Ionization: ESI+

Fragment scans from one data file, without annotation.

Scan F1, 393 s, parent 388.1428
50.9635:38 57.0274:38 73.1014:39 256.8519:38 305.0694:100 323.0806:63 328.0857:55 365.0717:44

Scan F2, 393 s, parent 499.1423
56.9648:11 70.9804:13 184.0734:7 241.0533:13 243.0693:42 257.0482:3 259.0642:17 261.0799:46 269.0491:4 279.0908:5 284.0960:4 287.0586:8 305.0696:58 323.0800:27 328.0853:5 347.1164:3 473.1637:3 499.1423:100

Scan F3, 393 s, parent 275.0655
98.9753:1 155.0028:1 275.0657:100

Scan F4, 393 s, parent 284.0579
182.0894:7 185.0962:13 224.1000:6 233.0108:10 243.0324:4 251.0216:8 259.0266:12 261.0421:100 279.0523:10 284.0579:28

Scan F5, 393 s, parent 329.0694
56.9648:11 70.9804:11 98.9754:48 116.9859:23 134.9965:6 225.0589:3 241.0537:12 243.0694:30 259.0645:13 261.0801:43 269.0489:3 279.0908:4 285.0799:3 287.0580:6 303.0904:4 305.0698:56 323.0802:33 329.0695:100

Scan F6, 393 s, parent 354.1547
112.9538:5 166.9017:5 185.0961:66 225.0750:6 243.0867:16 261.0975:30 271.0813:9 289.0924:52 307.1026:100 312.1083:65 313.0745:7 326.1238:5 330.1186:57 331.1148:28 331.1396:25 335.1240:9 349.1253:14 349.1497:24

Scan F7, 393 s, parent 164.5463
101.0084:7 119.0191:13 124.0244:18 142.0350:100 160.0456:18

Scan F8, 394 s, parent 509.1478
56.9648:6 209.0849:7 227.0956:3 235.0641:21 253.0749:100 271.0855:24 276.0911:6 297.0647:14 315.0753:6 465.1584:18 509.1481:7

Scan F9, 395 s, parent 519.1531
56.9648:4 209.0852:3 235.0641:22 253.0750:100 271.0858:23 276.0909:8 297.0647:20 315.0760:7 343.1882:8 431.1740:20 475.1636:14 519.1574:12

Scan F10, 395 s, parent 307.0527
58.9090:1 64.9774:1 263.0634:16 289.1791:1 307.0528:100

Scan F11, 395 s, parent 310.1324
56.9647:11 70.9805:9 243.0701:12 250.1782:17 251.0965:13 253.1171:5 259.0638:12 261.0796:21 269.1060:49 287.1168:100 305.0701:33 305.1278:52 310.1338:7

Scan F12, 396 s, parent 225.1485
57.0700:1 64.9775:1 100.1122:1 102.1279:1 210.1252:1 225.1487:100

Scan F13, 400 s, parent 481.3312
62.0080:1 64.9774:2 305.1725:1 338.1354:1 371.8609:1 435.2758:7 451.2714:2 457.1452:1 481.3318:100

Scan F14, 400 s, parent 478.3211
53.1472:5 434.2575:1 478.3213:100

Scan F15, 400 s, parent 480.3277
64.9775:35 109.8872:18 401.1408:18 435.2747:100 436.8346:20

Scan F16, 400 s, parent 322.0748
167.0858:4 225.0587:67 241.0536:10 243.0694:14 255.0696:10 257.0487:4 259.0641:7 273.0799:6 281.0479:8 299.0592:100 317.0697:31 322.0750:13

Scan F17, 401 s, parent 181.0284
56.9648:5 73.0468:4 75.0261:6 91.0575:4 93.0368:7 98.9754:100 116.9860:74 134.9966:28 135.0330:8 140.0020:20 140.0139:8 149.0196:58 158.0129:19 158.0249:83 159.0147:6 169.0354:4 170.0433:5 179.0485:4

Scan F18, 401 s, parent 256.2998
60.0808:1 256.2999:100

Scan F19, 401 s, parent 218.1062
98.9755:100 116.9860:46 135.0330:16 141.0051:16 158.0130:21 172.9429:23 175.9852:36 176.9347:27 176.9899:35 195.0003:20 218.1082:28

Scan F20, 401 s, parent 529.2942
82.0880:4 92.1202:5 117.9843:4 191.1441:4 211.8655:4 252.1120:5 304.9695:5 441.2073:5 452.2483:14 470.2572:27 488.2680:100 489.2757:6 506.2780:57 529.2972:8

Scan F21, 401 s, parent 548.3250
50.0648:25 94.8601:24 110.9964:26 167.8440:33 193.9701:24 199.9186:27 247.2682:21 399.1198:33 405.3343:24 470.2570:36 481.2669:29 488.2243:26 488.2682:97 506.2788:100

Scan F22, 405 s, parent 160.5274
56.9648:6 58.9605:4 73.0469:8 75.0261:15 91.0575:10 93.0368:12 98.9755:13 116.9860:12 117.9893:5 118.0863:5 118.9674:15 133.1014:4 134.9968:6 140.0145:10 149.0196:49 154.9650:4 158.0249:100 159.0147:8

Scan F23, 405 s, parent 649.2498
255.1123:3 299.1390:100 301.1200:4 326.1258:7 399.0988:3 428.1581:10 473.3217:3 649.2522:34

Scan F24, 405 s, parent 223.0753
64.9774:6 164.9208:1 207.0319:1 209.0118:1 223.0756:100

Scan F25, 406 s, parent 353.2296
353.2298:100

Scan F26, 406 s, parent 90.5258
58.0652:100 73.0669:56

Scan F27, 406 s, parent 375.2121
64.9773:2 73.0602:1 80.9478:10 98.9856:1 122.0891:1 135.0028:1 176.9842:1 216.9501:2 234.9604:5 245.1122:2 247.8620:1 252.9710:3 274.9757:2 297.0334:1 322.7682:1 357.2018:1 361.8353:1 375.2121:100

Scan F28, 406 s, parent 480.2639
194.0815:2 287.1390:3 299.1392:5 434.2712:4 450.2674:1 480.2644:100

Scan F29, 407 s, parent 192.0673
71.9520:11 90.9035:8 96.0455:4 99.9713:4 107.9299:5 108.9138:23 109.9406:3 119.0490:6 126.9246:8 131.9298:21 132.9251:6 149.9405:30 150.9356:69 168.9464:100

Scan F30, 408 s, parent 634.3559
94.8939:3 104.1069:5 184.0731:12 290.8502:3 314.2723:3 317.9223:3 472.3009:5 634.3552:100

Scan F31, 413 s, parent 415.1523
58.9331:6 62.9719:7 64.9774:9 73.0469:13 91.0574:17 93.9058:7 142.9386:100 170.9929:7 202.1456:8 268.0847:7 344.9767:27 350.3577:7 360.8818:7 379.8916:9

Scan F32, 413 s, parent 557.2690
54.9803:1 55.0616:1 61.9193:4 79.0636:1 85.8723:2 106.1236:1 228.9837:2 239.0143:2 240.9074:2 290.1801:1 291.7347:1 466.5233:1 557.2693:100

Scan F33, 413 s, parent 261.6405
83.9877:39 89.9317:41 91.0653:41 175.0646:52 202.0670:46 219.0909:100 238.9537:78

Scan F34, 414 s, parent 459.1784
142.9386:100 339.2292:4

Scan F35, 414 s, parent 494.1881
66.8841:3 184.0733:5 186.9958:3 281.2267:5 288.1342:4 318.2800:3 409.1371:3 435.1513:13 453.1611:27 471.1720:100 489.1838:15 494.1893:14

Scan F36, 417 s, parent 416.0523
62.9819:76 86.0966:100 91.0778:68 122.8696:67 162.0657:76 258.2712:75 278.3245:67 300.7185:78 368.1530:64 403.1901:75 413.4824:75

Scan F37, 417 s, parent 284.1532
80.9479:3 110.0604:6 135.0442:56 171.0443:5 173.0597:5 201.0548:100 219.0908:38 237.1014:10 242.1066:6 261.1378:4

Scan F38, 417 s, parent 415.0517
73.0470:1 91.0575:1 142.9387:2 344.9765:1 415.0523:100

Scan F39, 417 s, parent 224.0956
56.9648:7 64.9773:4 80.9479:8 107.9670:7 183.0696:5 201.0796:18 219.0906:100

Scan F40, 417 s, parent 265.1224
183.0690:8 201.0798:24 219.0906:100 224.0958:3 237.1012:32 242.1067:21 260.1172:5

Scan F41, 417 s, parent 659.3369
157.9884:2 178.1236:2 239.0125:3 396.3729:2 403.1715:2 659.3359:100

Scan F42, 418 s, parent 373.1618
64.9774:4 73.8822:3 178.0349:3 303.8148:3 355.2634:10 373.1622:100

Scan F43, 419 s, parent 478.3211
53.1472:5 434.2585:1 478.3214:100

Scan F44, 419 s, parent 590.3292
52.0828:4 70.0831:6 76.0501:4 163.0005:9 163.0390:20 181.0108:10 193.0492:5 199.0215:100 204.8958:5 207.0664:10 217.0313:6 415.3033:34

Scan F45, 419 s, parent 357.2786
64.9774:7 73.0468:16 85.0284:6 88.1122:13 91.0574:17 95.0856:8 107.0856:7 135.1169:11 145.1016:7 147.1165:6 161.1326:17 168.0011:6 175.1482:8 189.1641:7 267.7554:6 299.8115:6 324.9854:5 357.2785:100

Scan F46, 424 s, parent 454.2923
50.4773:4 56.1135:3 65.7022:2 70.4980:3 82.9882:3 97.7508:3 107.5054:3 141.5670:3 189.7250:3 304.1765:3 322.5769:3 454.2925:100

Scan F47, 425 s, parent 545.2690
65.8866:1 94.0755:2 104.1068:2 117.0421:2 165.9076:2 265.2012:2 340.8135:2 351.2869:3 369.2361:2 369.2981:10 545.2689:100

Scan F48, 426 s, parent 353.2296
353.2299:100

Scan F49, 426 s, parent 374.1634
189.0207:6 217.0494:7 221.0128:8 239.0231:8 257.0336:9 277.0755:8 289.1479:20 291.1273:15 291.7179:7 295.0856:33 307.1588:53 313.0970:19 333.1370:14 351.1483:100 356.2668:12 369.1580:49 374.1649:21

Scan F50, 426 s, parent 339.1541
62.9818:94 63.9073:3 64.9775:9 80.9479:7 82.9450:6 104.9925:9 139.8648:4 274.9751:8 295.9979:5 298.1097:4 305.1158:5 339.1553:100

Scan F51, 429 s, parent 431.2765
384.3672:1 431.2766:100

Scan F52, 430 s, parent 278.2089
68.0115:3 104.9923:17 115.0907:4 121.9302:3 165.0008:4 198.9997:3 232.0065:3 278.2090:100

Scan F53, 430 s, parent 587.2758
53.0730:11 106.0921:10 166.1802:10 168.1951:10 295.7202:10 299.1389:68 300.1425:100 301.1455:60 367.9443:10 369.1628:10 432.4971:12 439.1590:10 487.6681:9 543.5192:11

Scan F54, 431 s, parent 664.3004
275.0333:4 471.3019:3 488.2678:5 489.3169:100

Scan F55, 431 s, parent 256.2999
60.0808:1 256.3000:100

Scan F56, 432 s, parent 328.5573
64.9773:15 89.9906:14 105.0178:14 151.0187:14 190.0103:58 199.0151:23 239.0390:19 264.0187:100 273.0239:15 286.0311:97 295.0369:41 304.0428:20 308.0450:25 317.0493:76 326.0546:21

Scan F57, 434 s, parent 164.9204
101.0085:11 119.0190:24 123.0807:4 124.0244:12 137.0294:4 142.0351:85 148.0871:3 160.0457:15 164.9207:100

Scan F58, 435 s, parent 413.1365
142.9386:100 413.1360:4

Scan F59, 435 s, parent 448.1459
136.9217:6 154.9323:7 172.9426:7 327.1629:18 345.1741:19 363.1851:7 394.2823:4 407.1193:42 412.2910:5 425.1301:87 443.1408:100 448.1468:11

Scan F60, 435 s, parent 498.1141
68.9497:9 127.8898:9 134.0388:9 142.9384:59 164.9206:100 227.9166:17 287.0313:9 339.2539:8 413.1368:20

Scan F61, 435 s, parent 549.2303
65.9463:29 129.9148:25 152.0402:29 159.8070:26 228.9195:27 242.1570:29 394.7878:29 425.1308:88 443.1410:100 461.3754:27 490.2870:34

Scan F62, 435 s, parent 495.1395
142.9388:19 164.9205:100 182.0913:3 413.1401:5

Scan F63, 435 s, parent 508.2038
62.9060:22 75.1070:20 170.1732:21 190.0256:27 202.8168:23 235.1021:20 241.7544:19 390.7893:21 425.1299:74 443.1423:100

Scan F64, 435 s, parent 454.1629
56.0150:7 110.8609:7 142.9385:100 197.9171:6 292.9898:6 413.1356:16

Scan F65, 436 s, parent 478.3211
53.1472:5 86.0965:1 434.2570:1 478.3214:100

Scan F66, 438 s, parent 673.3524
59.9665:1 69.0726:2 78.9920:2 167.9739:2 171.1770:2 223.9305:2 539.0492:2 603.2627:2 673.3525:100

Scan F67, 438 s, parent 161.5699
52.9060:55 83.1042:45 91.0542:72 101.9498:46 102.0913:75 105.0701:72 119.0858:100 133.1014:68

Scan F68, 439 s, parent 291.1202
123.9402:4 123.9539:5 198.0275:5 250.0617:6 268.0705:14 291.1205:100

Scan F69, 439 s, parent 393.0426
64.9775:9 80.9480:6 228.9830:4 291.0947:5 335.0841:100 393.0423:10

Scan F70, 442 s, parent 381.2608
64.9774:1 171.0629:17 173.0782:2 351.1816:1 381.2610:100

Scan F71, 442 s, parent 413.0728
115.1045:1 116.1432:1 142.9388:3 146.1624:1 156.9852:1 165.0505:1 274.0325:1 319.1940:1 413.0729:100

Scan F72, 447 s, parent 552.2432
54.9210:3 494.2851:100 495.2898:3 552.2432:9

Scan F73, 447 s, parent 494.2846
54.9209:5 494.2848:100

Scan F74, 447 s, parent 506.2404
86.0965:31 104.0961:12 104.1071:16 116.8717:12 145.1000:11 197.1209:12 293.3000:12 310.2204:12 372.8735:13 391.7554:12 447.2118:24 470.2231:21 487.9200:13 488.2312:38 506.2415:100
